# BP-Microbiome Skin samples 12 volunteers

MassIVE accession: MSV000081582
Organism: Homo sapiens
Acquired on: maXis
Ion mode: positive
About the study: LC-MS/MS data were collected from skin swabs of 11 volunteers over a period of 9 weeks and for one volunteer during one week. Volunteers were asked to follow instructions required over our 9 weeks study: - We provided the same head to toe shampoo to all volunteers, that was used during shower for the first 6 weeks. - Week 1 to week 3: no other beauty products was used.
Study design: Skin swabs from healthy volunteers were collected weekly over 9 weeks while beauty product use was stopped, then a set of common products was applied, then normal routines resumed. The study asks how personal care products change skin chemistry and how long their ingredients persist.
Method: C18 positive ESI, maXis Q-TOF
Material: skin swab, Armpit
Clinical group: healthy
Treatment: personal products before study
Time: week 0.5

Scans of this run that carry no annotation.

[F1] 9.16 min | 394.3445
90.9786:36 151.0101:26 153.0273:22 158.9661:19 168.0323:14 192.0359:38 195.1365:14 198.8614:26 226.9525:100 239.0574:22 279.1945:32 296.3408:3 347.3165:23

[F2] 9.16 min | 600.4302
81.0294:36 94.0033:29 115.1139:72 161.0811:47 167.0494:29 167.1727:39 173.1569:100 177.1064:44 214.1570:47 214.9022:34 226.9537:36 243.1752:59 245.8953:34 259.0791:34 284.8163:34 292.2654:37 337.2723:33 345.2634:27 366.3007:43 370.2644:33 431.0624:31 433.8322:27 531.3516:35 533.3238:31 552.6398:33 570.7310:31 577.6095:33 598.4554:28

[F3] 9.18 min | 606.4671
81.0311:29 101.0993:42 115.1126:52 117.0930:27 158.9685:29 173.1530:100 176.1367:26 177.1195:34 214.1535:46 231.1918:54 232.2005:31 249.2153:29 270.2324:31 272.2004:30 273.1125:29 279.2275:28 284.8180:46 298.7451:36 301.2088:33 308.2505:29 311.2291:27 330.2373:33 339.2939:34 340.9364:29 356.7676:26 595.9312:35 598.4525:41 606.4672:49

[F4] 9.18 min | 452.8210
133.0832:63 164.9796:59 191.8953:37 218.9226:61 252.1471:55 256.1211:100 256.9744:26 284.8155:64 318.8634:75 320.8117:86 382.7927:54 382.8588:68 413.2705:49 429.1902:72 448.1966:62 450.3835:47

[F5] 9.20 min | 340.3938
80.9614:31 82.0112:3 137.0058:25 170.9672:28 173.0294:16 182.0935:31 185.8902:22 210.1637:8 296.2858:23 338.2622:26 338.7377:20 340.3947:100

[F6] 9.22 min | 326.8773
88.9838:72 90.9798:68 98.9608:29 125.1400:46 158.9605:100 158.9813:51 183.1091:61 184.8889:43 206.8913:37 221.8675:50 225.8859:19 233.8973:57 243.8857:56 256.8983:48 263.8979:42 279.9037:35 284.9070:48 302.1906:43 311.1898:32 325.2270:30

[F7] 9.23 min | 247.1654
80.9472:75 90.9751:50 124.0853:100 184.8943:46 199.9788:20 247.1651:42

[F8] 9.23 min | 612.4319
90.9789:89 163.9372:100 185.1349:86 214.9839:72 216.9383:77 220.8412:83 228.8956:65 250.2067:78 274.8734:82 278.8029:66 283.2652:63 284.8130:74 341.3041:75 350.9048:57 369.3548:68 379.0221:62 386.8842:71 424.7176:65 428.3058:65 505.3026:85 516.6265:63 565.6137:58 579.4459:83 595.4420:63 605.3840:63 609.2395:63 609.4407:94 609.9504:86

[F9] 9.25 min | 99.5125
82.9374:100 90.6152:68

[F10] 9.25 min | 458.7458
80.9436:67 184.8900:100 213.1284:48 226.9569:46 233.0287:63 242.8504:81 280.8481:53 285.0951:72 287.9688:59 289.8881:28 290.8359:52 292.8131:19 303.0553:61 332.8405:48 336.8164:43 344.8723:48 346.7946:20 358.8629:81 390.7747:68 404.4043:48 411.9388:32 416.7867:43 419.2538:46 443.1865:53 456.3102:65

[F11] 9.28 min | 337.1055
199.0184:27 242.8529:31 276.8709:39 308.9249:41 319.2722:38 321.3108:28 323.1164:25 337.1051:100

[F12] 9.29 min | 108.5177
100.5113:100 108.5172:67

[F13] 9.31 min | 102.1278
78.1353:19 102.1283:100

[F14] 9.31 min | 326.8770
90.9763:64 116.9696:8 158.9651:100 159.9653:24 171.9982:30 176.9769:37 177.1092:39 179.0431:20 184.8862:27 190.8972:48 215.8943:24 238.8792:22 240.8867:53 261.8898:29 262.9041:40 267.1501:42 281.9117:46 283.0879:43 300.8237:17 309.2256:68 325.1243:39 325.1494:24 325.1888:29 325.2426:29

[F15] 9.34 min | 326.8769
90.9778:93 116.9716:22 126.9700:24 132.9846:29 158.9627:100 162.9026:25 172.0553:14 190.9052:22 195.0336:24 210.8818:33 217.8877:16 218.9189:16 238.8881:15 240.9172:20 251.9135:18 264.8996:29 279.9060:28 300.8267:16 310.2222:22 311.2946:13

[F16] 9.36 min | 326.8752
80.9470:20 90.9766:100 107.9627:17 158.0923:16 158.9647:33 162.9076:23 190.0216:19 190.9078:9 233.8938:20 246.8997:21 253.8988:13 261.8893:14 264.8897:16 268.7180:27 280.2347:22 282.8499:20 302.9092:14 316.1429:30 325.2348:14 325.3280:19

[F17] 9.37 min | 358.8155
135.0211:22 164.9182:33 184.8869:41 188.9271:27 190.8996:100 208.9158:27 315.1857:33 357.1994:39

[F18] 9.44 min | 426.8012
80.9453:32 90.9788:100 101.0590:46 132.9893:24 134.9982:37 156.0422:25 184.8844:19 190.9026:29 195.9705:28 242.8436:34 284.8163:32 285.1384:33 286.1935:28 310.8341:28 312.8365:28 317.9238:31 326.8614:22 347.7983:31 382.7698:32 402.2241:26 424.4921:22 425.2747:7

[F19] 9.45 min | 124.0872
83.0586:9 124.0867:100

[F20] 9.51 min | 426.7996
82.9428:31 90.9741:40 117.0770:66 175.1278:31 184.8914:18 192.8964:29 217.9260:43 229.9554:53 239.0942:29 258.8832:24 268.8227:34 268.9042:16 300.2032:34 310.8355:24 310.9231:41 311.8317:45 340.7569:42 345.7881:29 358.8022:49 371.1447:38 378.8206:40 404.8198:24 411.3576:46 422.8021:24 424.2094:54 424.4797:34 425.2851:100

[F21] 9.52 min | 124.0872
113.0195:5 124.0865:100

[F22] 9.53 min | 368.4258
106.0362:25 174.9964:24 184.8855:22 186.8810:21 206.8427:24 213.1109:27 230.9877:18 232.8951:24 241.7669:25 252.8708:17 254.8695:25 272.8994:19 284.8231:34 320.8585:27 324.3398:31 324.8018:27 325.2462:14 368.4233:100

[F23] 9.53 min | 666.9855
115.1144:66 117.0922:33 147.0134:30 151.0150:44 157.1318:40 159.9754:38 173.1522:61 227.1965:38 231.1962:41 272.7057:37 284.8219:39 304.2954:33 333.1752:34 350.7744:34 356.7794:34 365.3313:37 368.3087:30 369.2593:40 452.8345:31 454.7317:40 500.8260:31 516.3464:41 628.4316:32 656.4911:30 656.5268:33 664.5116:34 665.0108:33 666.9796:100

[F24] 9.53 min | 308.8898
162.9054:65 168.0350:71 184.8916:68 238.9038:41 242.8466:100 249.1010:56 262.2084:74 268.2984:62 307.1177:63 307.3024:57

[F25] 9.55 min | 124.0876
113.8516:7 124.0877:100

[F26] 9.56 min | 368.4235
80.9489:26 184.8924:37 198.8615:19 216.9178:19 232.9072:20 252.8740:15 253.8834:28 256.1978:32 256.8983:12 270.8704:15 300.0105:20 301.9349:16 320.8621:23 321.8635:23 328.3043:12 348.1767:3 368.4229:100

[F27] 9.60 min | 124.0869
107.0642:5 124.0871:100

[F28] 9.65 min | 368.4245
80.9452:3 129.0210:11 162.9127:7 184.8909:10 185.8846:12 203.0516:3 203.1649:9 233.0281:9 234.9286:12 252.7186:3 252.8767:8 270.9026:6 352.1975:9 368.4226:100

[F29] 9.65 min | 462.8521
90.9762:36 115.0743:12 158.9660:41 175.0381:41 182.1309:32 196.9817:37 200.9495:42 210.1087:35 226.9542:100 227.2410:27 228.7599:9 240.7659:4 247.9786:17 269.8925:35 294.9457:55 295.0891:39 295.2497:31 296.8669:35 331.0578:39 346.7938:24 395.8698:25 396.0240:25 404.1675:21 434.8507:33 451.5485:38

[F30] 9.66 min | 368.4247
158.9685:2 163.0067:7 184.8895:10 184.9160:8 208.8889:5 216.9234:3 218.9160:6 226.9506:7 242.8589:8 252.8452:3 252.8779:12 268.2590:6 300.8681:1 307.8947:6 319.8689:2 320.8723:5 322.7910:6 325.3247:8 342.8369:6 349.2900:3 350.2046:2 366.4084:7 368.4262:100
